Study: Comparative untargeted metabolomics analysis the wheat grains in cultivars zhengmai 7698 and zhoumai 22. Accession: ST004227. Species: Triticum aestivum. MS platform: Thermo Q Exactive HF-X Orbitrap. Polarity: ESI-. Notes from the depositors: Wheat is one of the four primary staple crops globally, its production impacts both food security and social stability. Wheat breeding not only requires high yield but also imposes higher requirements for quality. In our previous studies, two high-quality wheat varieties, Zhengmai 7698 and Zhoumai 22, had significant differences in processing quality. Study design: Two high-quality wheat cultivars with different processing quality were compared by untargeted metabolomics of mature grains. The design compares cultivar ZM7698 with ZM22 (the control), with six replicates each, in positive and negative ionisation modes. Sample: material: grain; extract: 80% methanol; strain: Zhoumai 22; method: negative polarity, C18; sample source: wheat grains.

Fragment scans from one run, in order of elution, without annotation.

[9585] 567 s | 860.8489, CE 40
high, > 33 % | 301.0009
mid, 8–33 % | 78.9584; 99.8785; 146.9183; 265.1390; 279.2383; 281.2512; 711.0740; 733.0792

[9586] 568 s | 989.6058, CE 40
high, > 33 % | 72.0324; 221.7535; 300.9547; 301.0103; 329.2360
mid, 8–33 % | 99.9074; 308.7332; 732.5484

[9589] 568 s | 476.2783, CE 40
high, > 33 % | 78.9579; 272.2314; 279.2336; 408.1786; 476.2782
mid, 8–33 % | 146.9616; 152.9951; 171.0074; 174.9572; 213.9984; 214.0363; 214.0449; 226.2286; 300.9784; 340.2183
low, ≤ 8 % | 52.9194; 82.9060; 96.9691; 130.9023; 214.0729; 225.2246; 233.2879

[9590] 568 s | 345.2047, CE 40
high, > 33 % | 277.2175; 345.2050

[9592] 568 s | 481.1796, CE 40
high, > 33 % | 112.9845; 256.2364; 277.2173; 345.2048
mid, 8–33 % | 255.2330
low, ≤ 8 % | 180.9730

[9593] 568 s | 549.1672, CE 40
high, > 33 % | 112.9845; 277.2175; 345.2049
mid, 8–33 % | 180.9723
low, ≤ 8 % | 248.9606; 300.9790; 413.1931

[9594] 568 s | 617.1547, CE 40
high, > 33 % | 112.9845; 277.2212; 300.9778; 345.2058
mid, 8–33 % | 73.9809; 113.9581; 180.9748; 188.8945; 248.9658; 296.8516; 413.1971

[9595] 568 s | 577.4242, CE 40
high, > 33 % | 277.2174; 577.4244

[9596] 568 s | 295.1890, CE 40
high, > 33 % | 227.2014; 295.1900
mid, 8–33 % | 158.9778
low, ≤ 8 % | 130.9826

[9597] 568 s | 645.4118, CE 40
high, > 33 % | 277.2172; 345.2046; 577.4247
mid, 8–33 % | 221.7555; 301.0058
low, ≤ 8 % | 259.3075; 424.6742

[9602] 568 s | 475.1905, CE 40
high, > 33 % | 225.2221; 271.2280; 339.2155; 407.1754
mid, 8–33 % | 146.9604; 174.9554; 214.8478; 300.9962
low, ≤ 8 % | 78.9585; 112.9851; 118.9665; 152.9964

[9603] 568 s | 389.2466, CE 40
high, > 33 % | 89.0233; 215.7826; 253.2176
mid, 8–33 % | 152.9970; 215.7566; 300.9906
low, ≤ 8 % | 75.8823; 148.1677; 171.0173; 264.8623; 355.3492; 378.2906

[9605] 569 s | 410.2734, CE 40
high, > 33 % | 410.2740
mid, 8–33 % | 148.0428; 300.9933; 304.2645
low, ≤ 8 % | 59.0169; 78.9587; 94.1228; 152.9962; 178.9248; 217.0680; 318.2863; 362.2752; 384.0711

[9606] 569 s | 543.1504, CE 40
high, > 33 % | 174.9552; 225.2223; 271.2286; 339.2156; 407.1750
mid, 8–33 % | 112.9859; 146.9601; 301.0068; 475.1729
low, ≤ 8 % | 78.9585; 80.9078; 95.0951; 118.9670; 152.9971; 160.9778; 242.9472; 285.7566; 300.9735; 433.8750

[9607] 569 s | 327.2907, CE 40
high, > 33 % | 327.2909
low, ≤ 8 % | 99.9253; 102.9488; 116.9290; 146.9394; 190.9291; 237.7284; 242.9901; 247.0036; 267.2766; 281.2867; 286.9999; 300.9789; 321.3794

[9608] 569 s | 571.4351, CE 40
high, > 33 % | 78.9580; 152.9951; 225.2222; 255.2332; 271.2282
mid, 8–33 % | 96.9695; 223.0039; 241.0119; 300.9960; 315.0536
low, ≤ 8 % | 221.7552

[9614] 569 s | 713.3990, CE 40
high, > 33 % | 277.2181; 300.9732; 345.2061
mid, 8–33 % | 112.9855; 114.1544; 129.8563; 160.9206; 205.9456; 301.0163; 516.4630; 531.4807; 577.4345; 710.4348

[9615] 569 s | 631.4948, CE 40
high, > 33 % | 300.9896
mid, 8–33 % | 52.8976; 171.1034; 242.0979; 277.2203; 376.3258; 495.2759

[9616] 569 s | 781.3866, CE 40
high, > 33 % | 213.8885
mid, 8–33 % | 112.9855; 277.2218; 300.9734; 301.0161; 345.2056
low, ≤ 8 % | 67.9786; 75.0962; 92.8752; 103.0231; 119.1320; 180.9734; 213.8679; 230.9112; 303.2331

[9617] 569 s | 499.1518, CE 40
high, > 33 % | 112.9846; 227.2018; 295.1891
mid, 8–33 % | 158.9794; 180.9746; 301.0013; 363.1812
low, ≤ 8 % | 130.9839; 135.1764; 166.9281; 226.9668; 238.0667; 252.8275; 266.0603; 323.6606; 465.3700

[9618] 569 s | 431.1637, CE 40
high, > 33 % | 112.9846; 227.2014; 295.1892; 300.9774
mid, 8–33 % | 78.9586; 130.9830; 152.9965; 158.9791; 175.0620; 226.9690; 255.2330
low, ≤ 8 % | 98.8688; 146.1602; 152.8388; 180.9729; 260.2384

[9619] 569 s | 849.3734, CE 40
high, > 33 % | 112.9855; 130.1245; 217.8990; 221.7440; 245.1772; 300.9603; 301.0123; 710.2015

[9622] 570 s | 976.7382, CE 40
high, > 33 % | 255.2322; 279.2336; 976.7432
mid, 8–33 % | 78.9584; 79.1129; 152.9968; 265.2199; 301.0032; 788.5853

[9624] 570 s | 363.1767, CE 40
high, > 33 % | 112.9845; 130.9826; 158.9777; 226.9654; 227.2013; 295.1892
mid, 8–33 % | 114.9887; 295.1532; 301.0069; 302.9907
low, ≤ 8 % | 178.9948; 235.9127; 322.9953; 342.9855

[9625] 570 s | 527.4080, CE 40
high, > 33 % | 227.2015; 277.2172; 527.4097
mid, 8–33 % | 158.9791; 300.9870; 391.2035
low, ≤ 8 % | 70.0734; 100.0005; 104.0424; 130.9836; 350.3632; 363.2055; 415.3249; 437.8955

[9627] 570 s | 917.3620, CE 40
high, > 33 % | 215.2482; 215.2750; 300.9862
mid, 8–33 % | 191.0094; 198.0773; 345.2075; 360.3398; 478.2036

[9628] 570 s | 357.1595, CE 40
high, > 33 % | 357.1596
mid, 8–33 % | 146.9601; 160.9782; 300.9756; 327.1494
low, ≤ 8 % | 90.9708; 112.9855; 118.9662; 172.9769; 227.2040; 240.9910; 266.7311; 301.0164; 316.9891; 325.1374; 329.1699

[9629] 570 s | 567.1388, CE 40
high, > 33 % | 112.9846; 295.1882
mid, 8–33 % | 158.9797; 180.9742; 226.9678; 227.2016; 248.9631; 281.2512; 282.2547; 301.0103; 363.1788; 507.3309
low, ≤ 8 % | 78.9578; 84.0470; 137.9899; 268.1082; 271.1337; 277.6972

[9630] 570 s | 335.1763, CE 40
high, > 33 % | 335.1760
mid, 8–33 % | 130.9440; 221.7451; 228.9915; 277.2176; 300.9969; 314.9885
low, ≤ 8 % | 55.0868; 115.9191; 247.1046; 268.8102; 294.9852

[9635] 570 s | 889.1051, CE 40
high, > 33 % | 214.7848
mid, 8–33 % | 300.9911
low, ≤ 8 % | 65.9944; 855.5987

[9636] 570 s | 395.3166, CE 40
high, > 33 % | 327.2907; 395.3198
mid, 8–33 % | 102.9480; 146.9376; 190.9279; 349.3118
low, ≤ 8 % | 78.9580; 152.9956; 195.1777; 301.0064; 303.9831

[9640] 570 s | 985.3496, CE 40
high, > 33 % | 279.2346; 301.0015
mid, 8–33 % | 397.1384; 403.0362; 710.3755; 710.4988; 729.0798; 807.7023

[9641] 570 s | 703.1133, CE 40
high, > 33 % | 70.0928; 112.9855; 121.1101; 221.7568; 300.9494; 300.9697; 301.0128; 609.7831

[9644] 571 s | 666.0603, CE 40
high, > 33 % | 666.0621
mid, 8–33 % | 102.9830; 129.1697; 184.0418; 221.1307; 300.9973; 303.1293; 314.2189
low, ≤ 8 % | 64.9735; 66.0389; 144.9064; 257.1687

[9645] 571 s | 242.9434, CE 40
high, > 33 % | 146.9603; 174.9555
mid, 8–33 % | 118.9652
low, ≤ 8 % | 213.8824

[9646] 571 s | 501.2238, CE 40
high, > 33 % | 78.9579; 152.9950; 214.2169; 433.2364
mid, 8–33 % | 214.1909; 301.0058
low, ≤ 8 % | 96.9692

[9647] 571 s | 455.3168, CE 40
high, > 33 % | 109.0648; 112.9847; 455.3175
mid, 8–33 % | 107.0502; 114.9899; 152.9962; 248.9627; 250.9664; 300.9738; 301.2579; 411.3338
low, ≤ 8 % | 182.9787; 191.0151; 193.0518; 223.2121; 349.0714; 398.3795; 407.1790

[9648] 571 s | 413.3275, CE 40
high, > 33 % | 112.9845; 277.2173; 345.2050
mid, 8–33 % | 395.3178
low, ≤ 8 % | 300.9813; 349.3159

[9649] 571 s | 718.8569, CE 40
high, > 33 % | 300.9884
mid, 8–33 % | 60.5236; 62.4849; 62.4880; 73.8212; 133.4385; 142.6457; 166.2365; 338.0269; 710.8552

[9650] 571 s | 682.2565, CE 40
high, > 33 % | 281.2541; 300.9655; 301.0089
mid, 8–33 % | 58.0891; 59.9555; 337.3501

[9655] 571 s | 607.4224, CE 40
high, > 33 % | 300.9866
mid, 8–33 % | 57.1067; 62.4664; 62.4693; 67.3050; 212.0043; 302.4532; 484.2930

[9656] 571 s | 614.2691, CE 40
high, > 33 % | 213.7483; 213.7744; 281.2520; 300.9890; 478.3005
mid, 8–33 % | 78.9583; 91.9742; 369.9526; 605.2633

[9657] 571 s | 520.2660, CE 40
high, > 33 % | 78.9579; 112.9846; 152.9971; 248.9610; 300.9914; 452.2789
mid, 8–33 % | 52.0104; 61.9186; 78.9915; 147.8334; 171.0067; 180.9739; 244.2697; 255.2368; 316.9527; 433.2398
low, ≤ 8 % | 61.9736

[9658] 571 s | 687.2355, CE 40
high, > 33 % | 213.8065
mid, 8–33 % | 213.8322; 255.2352; 300.9756; 483.2788; 607.3310; 630.4734; 684.3445

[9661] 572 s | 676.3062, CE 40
high, > 33 % | 214.0658; 214.0926; 301.0040
mid, 8–33 % | 112.9851; 135.9411; 191.0129; 241.8928; 306.2782; 637.2488; 648.2908

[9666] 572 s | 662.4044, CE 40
high, > 33 % | 78.9584; 152.9961; 171.1016; 279.2350; 300.9868
mid, 8–33 % | 77.0986; 269.8819; 412.3900; 630.3799; 662.4091

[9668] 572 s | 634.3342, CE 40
high, > 33 % | 112.9844; 215.1407
mid, 8–33 % | 299.0875; 300.9979; 424.9393; 536.8739
low, ≤ 8 % | 89.0804; 202.0157; 310.0194

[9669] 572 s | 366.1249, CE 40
high, > 33 % | 366.1250
mid, 8–33 % | 219.0812; 232.0766; 233.0844; 260.0708
low, ≤ 8 % | 66.0337; 104.0230; 130.0876; 140.0502; 184.0422; 247.0899; 300.9690; 301.0105; 310.6610; 357.0208

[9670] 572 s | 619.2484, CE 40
high, > 33 % | 215.0282; 255.2334; 483.2810
mid, 8–33 % | 300.9868; 446.7565
low, ≤ 8 % | 194.2201; 536.3683

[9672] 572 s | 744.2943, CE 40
high, > 33 % | 216.8390; 281.2531
mid, 8–33 % | 90.0747; 97.0601; 112.9858; 162.8298; 181.9461; 300.9821; 520.3782; 582.2801; 683.0462

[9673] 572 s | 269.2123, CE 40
high, > 33 % | 269.2160
mid, 8–33 % | 132.9786; 164.9969; 182.9893; 228.9925; 248.9992; 254.0631
low, ≤ 8 % | 61.9430; 64.9290; 116.9954; 188.9977

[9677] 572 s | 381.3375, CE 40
high, > 33 % | 381.3379
mid, 8–33 % | 335.3323
low, ≤ 8 % | 300.9823

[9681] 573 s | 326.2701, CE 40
high, > 33 % | 88.0392; 326.2704
mid, 8–33 % | 300.9833

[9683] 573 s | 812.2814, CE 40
high, > 33 % | 300.9795; 710.1548
mid, 8–33 % | 112.9854; 465.1852; 670.7906

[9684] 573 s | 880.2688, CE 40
high, > 33 % | 300.9905
mid, 8–33 % | 73.8850; 112.9851; 143.8749; 172.1076; 710.2582

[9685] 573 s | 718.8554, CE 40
high, > 33 % | 221.7417; 300.9868
mid, 8–33 % | 235.9861; 284.3403; 312.8824; 348.2621; 607.9260; 710.1436

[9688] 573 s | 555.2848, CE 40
high, > 33 % | 555.2844
mid, 8–33 % | 80.9640; 225.0069
low, ≤ 8 % | 71.0127; 78.9853; 79.9562; 87.0084; 94.9796; 101.0240; 122.9756; 125.0241; 134.9763; 148.9904; 152.9854; 164.9857; 206.9973; 255.2333; 299.0493; 301.0032

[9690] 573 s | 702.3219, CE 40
high, > 33 % | 86.9290; 112.9852; 234.1743; 301.0026; 613.6957

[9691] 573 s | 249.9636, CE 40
high, > 33 % | 112.9845; 113.9879; 213.9975
mid, 8–33 % | 214.0237
low, ≤ 8 % | 53.9922; 145.9644; 160.8137; 181.9785

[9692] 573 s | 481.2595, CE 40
high, > 33 % | 255.2331; 256.2364
mid, 8–33 % | 78.9579
low, ≤ 8 % | 224.0690
